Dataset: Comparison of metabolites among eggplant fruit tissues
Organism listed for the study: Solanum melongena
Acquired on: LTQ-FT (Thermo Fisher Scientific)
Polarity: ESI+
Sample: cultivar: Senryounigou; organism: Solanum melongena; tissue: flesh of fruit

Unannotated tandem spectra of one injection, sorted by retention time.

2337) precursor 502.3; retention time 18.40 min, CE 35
153.0	37
220.2	45
222.2	36
234.3	61
250.2	37
252.2	999
253.2	115
269.2	49
310.3	92
323.2	155
340.2	236
341.4	42
484.3	102
485.3	170

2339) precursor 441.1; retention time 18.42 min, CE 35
423.2	999

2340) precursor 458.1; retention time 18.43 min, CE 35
423.2	246
440.3	98
441.0	999

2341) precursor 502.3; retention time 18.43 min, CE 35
153.2	45
234.2	51
251.6	59
252.2	999
253.2	109
269.2	74
310.4	42
323.3	156
324.3	30
340.4	268
341.4	62
484.4	92
485.4	161
486.3	48

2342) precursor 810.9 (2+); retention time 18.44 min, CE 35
666.0	112
680.1	556
681.1	103
722.7	160
723.7	40
736.6	999
737.6	155
788.1	134
789.0	38
793.2	66
994.5	42
1065.4	73
1066.6	34
1164.6	204
1165.6	122
1166.7	36
1221.6	60
1222.6	58

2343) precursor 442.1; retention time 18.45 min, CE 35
423.1	999
424.1	149

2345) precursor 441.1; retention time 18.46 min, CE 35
423.1	999

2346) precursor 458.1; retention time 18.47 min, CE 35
423.2	254
440.9	999

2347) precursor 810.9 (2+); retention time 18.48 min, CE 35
666.1	155
680.1	582
681.0	113
722.4	88
723.2	129
727.8	55
728.8	45
736.6	999
737.6	172
788.2	170
793.3	53
994.6	52
1065.6	106
1066.5	58
1164.6	208
1165.6	105
1221.6	98
1222.6	62

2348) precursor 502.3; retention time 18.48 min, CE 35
153.2	48
234.1	69
252.1	999
253.1	166
269.2	51
310.3	39
323.2	176
340.2	298
341.4	58
484.3	122
485.3	136
486.4	47

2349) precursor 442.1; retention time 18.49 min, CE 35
423.2	999
424.2	176

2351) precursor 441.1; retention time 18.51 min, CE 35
423.1	999

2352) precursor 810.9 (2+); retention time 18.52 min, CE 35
308.3	40
665.9	93
666.6	73
679.8	336
680.4	311
681.2	90
722.6	139
727.7	52
736.6	999
737.5	157
788.1	119
793.2	81
1065.5	76
1066.6	38
1164.6	198
1165.6	118
1221.6	88
1222.7	51

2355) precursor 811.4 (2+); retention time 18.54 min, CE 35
665.8	93
666.6	86
680.1	522
681.0	88
722.5	115
723.2	81
727.9	62
736.7	999
737.6	193
788.2	129
789.3	52
1065.6	75
1066.6	54
1164.6	181
1165.6	82
1166.6	40
1221.5	78
1222.6	47

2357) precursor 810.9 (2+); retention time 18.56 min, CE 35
666.1	293
679.9	524
680.6	565
722.6	174
727.9	90
736.4	999
737.1	865
738.1	76
788.1	278
789.2	109
793.3	139
1065.5	140
1066.6	76
1164.5	310
1165.6	179
1166.6	77
1221.6	134
1222.7	135

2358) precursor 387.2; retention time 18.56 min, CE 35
149.1	51
163.2	37
163.9	46
189.2	102
193.1	99
194.1	238
207.2	999
224.4	33
225.1	266
367.7	41
368.7	293
369.4	78

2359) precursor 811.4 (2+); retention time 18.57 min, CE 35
666.1	271
667.1	59
680.1	790
681.1	150
722.7	242
723.6	56
736.4	999
737.1	700
738.0	83
787.9	152
788.5	160
793.3	91
994.5	61
1065.6	121
1164.7	246
1165.6	161
1221.6	101
1222.6	70

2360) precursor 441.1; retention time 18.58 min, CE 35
423.1	999

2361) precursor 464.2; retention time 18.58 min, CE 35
145.0	41
153.1	999
223.0	35
241.0	39
259.1	135
284.3	83
295.1	758
416.3	31
430.1	31

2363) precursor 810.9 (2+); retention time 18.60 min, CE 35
666.2	141
679.9	336
680.7	341
722.6	198
723.6	33
728.1	43
736.6	999
737.5	214
787.9	114
788.7	113
793.3	50
794.1	43
1065.6	83
1066.6	32
1164.6	204
1165.6	129
1221.6	110
1222.6	53

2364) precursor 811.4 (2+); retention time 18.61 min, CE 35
666.2	185
667.1	38
680.1	630
681.1	157
722.7	140
727.6	74
736.7	999
737.6	196
788.1	177
793.1	69
793.9	59
994.5	60
1065.7	84
1164.6	178
1165.6	83
1166.7	42
1221.6	61
1222.5	39

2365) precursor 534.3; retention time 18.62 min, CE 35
153.0	41
252.2	999
253.2	116
266.2	96
322.2	39
323.3	64
340.3	54
355.3	33
500.3	43
516.4	150
517.4	259
518.4	52

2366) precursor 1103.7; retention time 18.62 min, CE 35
339.4	64
485.3	87
486.4	159
607.2	100
647.4	251
648.5	80
665.4	999
666.4	397
667.3	67
745.5	50
891.8	61
892.4	70
893.4	65
1043.5	311
1044.5	266
1083.6	307
1084.7	162
1085.7	57

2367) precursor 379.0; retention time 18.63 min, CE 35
310.0	999
311.1	147
312.1	286

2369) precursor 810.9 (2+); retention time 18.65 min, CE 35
665.9	110
666.7	66
680.1	552
681.0	131
722.7	169
727.8	55
736.6	999
737.5	171
788.1	171
793.2	100
994.4	43
1065.5	106
1066.5	47
1164.6	206
1165.6	140
1166.7	37
1221.7	69
1222.6	54

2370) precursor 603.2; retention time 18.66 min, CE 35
187.1	46
249.2	156
250.2	39
251.2	68
279.2	57
297.1	999
298.2	178
411.2	850
412.2	198
429.2	66
557.4	36
585.3	638
586.3	254

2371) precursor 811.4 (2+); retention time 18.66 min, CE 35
666.2	294
667.0	110
679.9	553
680.5	509
681.6	110
722.7	226
736.3	999
737.0	831
737.8	370
787.9	151
788.7	260
792.8	102
793.7	162
1065.5	184
1164.7	329
1165.6	190
1221.7	127
1222.6	89

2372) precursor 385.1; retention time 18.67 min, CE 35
193.1	999

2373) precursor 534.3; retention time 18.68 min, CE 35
153.1	46
193.1	52
220.3	52
250.2	48
251.5	72
252.2	999
253.1	175
266.3	124
323.4	45
340.5	114
355.4	99
468.3	41
490.4	70
500.3	267
501.2	126
516.4	143
517.3	246
518.5	92

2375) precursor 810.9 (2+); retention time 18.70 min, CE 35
666.1	279
679.8	595
680.6	630
722.6	298
723.7	67
736.4	863
737.1	999
787.8	147
788.6	189
793.7	210
994.5	82
1065.5	111
1066.5	95
1164.6	334
1165.6	157
1166.7	95
1221.6	158
1222.6	113

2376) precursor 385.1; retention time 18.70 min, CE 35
193.1	999

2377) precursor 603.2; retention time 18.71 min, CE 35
187.1	52
249.2	93
250.3	30
279.2	42
297.1	999
298.2	142
393.3	50
394.1	44
395.2	37
411.2	821
412.2	192
429.3	71
557.3	35
584.4	45
585.3	678
586.4	311

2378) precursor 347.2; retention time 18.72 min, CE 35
115.1	60
189.2	41
215.1	269
216.2	49
258.4	36
259.2	46
260.3	245
261.3	40
284.3	31
286.3	79
311.3	336
312.2	411
313.3	87
329.2	999
330.2	385
331.3	56

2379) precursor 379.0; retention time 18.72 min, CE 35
310.0	999
311.0	134
312.0	272

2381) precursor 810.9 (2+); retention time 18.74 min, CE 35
665.9	183
666.6	214
680.1	985
681.1	187
722.6	240
723.4	107
727.6	122
736.4	947
737.1	999
738.0	74
787.9	129
788.6	214
793.3	135
1065.5	161
1164.5	292
1165.5	207
1221.6	159
1222.5	135

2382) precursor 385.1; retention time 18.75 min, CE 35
193.1	999

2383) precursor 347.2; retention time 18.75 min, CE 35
115.0	79
189.0	59
215.1	363
216.1	60
258.2	52
259.1	104
260.2	181
261.2	35
284.2	39
286.2	114
311.3	394
312.3	443
313.4	60
329.3	999
330.3	348
331.3	36

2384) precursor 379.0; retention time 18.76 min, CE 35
310.0	999
311.1	139
312.0	267

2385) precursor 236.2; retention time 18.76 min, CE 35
86.1	999
87.0	63

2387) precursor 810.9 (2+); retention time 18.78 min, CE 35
665.8	133
666.7	106
680.1	683
681.1	123
722.4	100
723.0	108
727.7	57
736.7	999
737.6	246
788.2	148
793.4	59
794.1	50
1065.5	89
1164.6	193
1165.7	113
1166.6	70
1221.7	105
1222.7	60

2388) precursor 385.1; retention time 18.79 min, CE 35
193.1	999

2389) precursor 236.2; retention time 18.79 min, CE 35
86.1	999
87.1	63

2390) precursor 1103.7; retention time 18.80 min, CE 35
485.3	148
486.4	141
487.4	75
607.6	112
608.5	68
647.4	210
648.4	93
665.3	999
666.5	385
745.6	83
834.7	80
891.5	85
892.5	144
1043.4	259
1044.6	199
1045.6	73
1083.7	269
1084.6	137

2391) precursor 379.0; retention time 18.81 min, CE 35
310.0	999
311.1	129
312.0	281

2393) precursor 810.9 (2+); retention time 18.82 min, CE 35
666.2	181
680.1	530
681.1	136
722.4	97
723.1	73
727.6	38
736.6	999
737.6	190
788.2	144
792.9	41
794.0	59
1065.6	72
1066.6	41
1164.6	152
1165.6	102
1166.7	41
1221.6	75
1222.7	64

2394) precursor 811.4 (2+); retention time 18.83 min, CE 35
666.1	172
680.1	856
680.9	160
722.6	288
736.4	916
737.1	999
738.0	101
787.8	193
788.6	148
793.1	80
793.8	76
994.4	74
1065.5	130
1066.6	88
1164.6	318
1165.6	224
1221.7	111
1222.7	87

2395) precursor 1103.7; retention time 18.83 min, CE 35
339.3	83
485.4	134
486.3	77
607.3	89
647.3	224
648.2	112
665.3	999
666.3	374
667.3	67
834.5	90
892.4	135
893.4	84
1043.4	353
1044.4	222
1045.5	65
1083.7	313
1084.7	65
1085.6	49

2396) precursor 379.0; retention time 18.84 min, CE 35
310.0	999
311.1	145
312.1	264

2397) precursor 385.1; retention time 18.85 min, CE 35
193.1	999
194.1	42
205.0	42

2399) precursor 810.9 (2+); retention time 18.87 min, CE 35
666.2	278
667.0	68
680.1	881
681.1	155
722.7	285
727.7	90
736.4	999
737.1	775
738.1	79
788.2	279
793.7	94
1065.5	125
1066.6	79
1164.5	271
1165.5	146
1166.6	61
1221.6	125
1222.6	83

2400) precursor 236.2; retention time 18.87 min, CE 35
86.1	999
87.1	56

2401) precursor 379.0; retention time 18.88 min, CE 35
310.0	999
311.1	141
312.0	263

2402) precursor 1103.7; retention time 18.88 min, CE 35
339.2	64
485.3	125
486.2	122
504.3	41
607.4	131
632.2	51
647.3	277
648.4	88
665.3	999
666.4	314
667.4	78
892.4	114
893.4	64
1043.5	246
1044.5	175
1083.7	199
1084.7	102
1085.7	47

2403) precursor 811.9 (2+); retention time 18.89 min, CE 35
666.2	152
680.1	537
681.1	114
722.4	94
723.1	100
727.7	43
736.7	999
737.5	182
738.2	58
788.2	164
789.1	38
793.6	68
994.5	42
1065.6	71
1164.6	165
1165.6	106
1221.6	74
1222.7	57

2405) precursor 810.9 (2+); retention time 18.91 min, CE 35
666.2	156
680.1	573
681.0	87
722.7	77
727.8	43
736.7	999
737.4	226
738.0	45
787.9	54
788.7	91
793.5	83
1065.7	74
1066.5	41
1164.5	118
1165.5	87
1166.6	45
1221.6	86
1222.7	64

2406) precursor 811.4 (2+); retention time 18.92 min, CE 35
666.0	67
666.7	158
679.8	484
680.5	450
681.1	176
722.3	104
723.1	145
727.8	89
736.4	817
737.1	999
737.9	124
788.1	269
793.2	106
1065.5	114
1066.5	78
1164.6	252
1165.6	196
1221.7	101

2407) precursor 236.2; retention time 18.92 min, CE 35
86.1	999
87.1	50

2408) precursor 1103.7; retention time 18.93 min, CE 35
485.4	154
486.3	158
504.4	70
607.4	82
608.4	66
647.3	215
648.4	96
665.3	999
666.4	403
667.4	72
835.4	61
859.5	57
892.4	122
893.5	63
1043.5	298
1044.5	148
1083.6	224
1084.7	138

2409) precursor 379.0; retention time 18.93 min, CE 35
310.0	999
311.0	125
312.1	285

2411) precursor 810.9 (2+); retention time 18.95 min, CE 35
665.9	103
666.6	111
680.1	629
681.1	117
722.7	159
727.8	58
736.6	999
737.6	171
788.2	189
789.1	51
793.1	52
1065.6	85
1066.6	54
1164.6	188
1165.5	105
1166.6	41
1221.6	95
1222.6	46
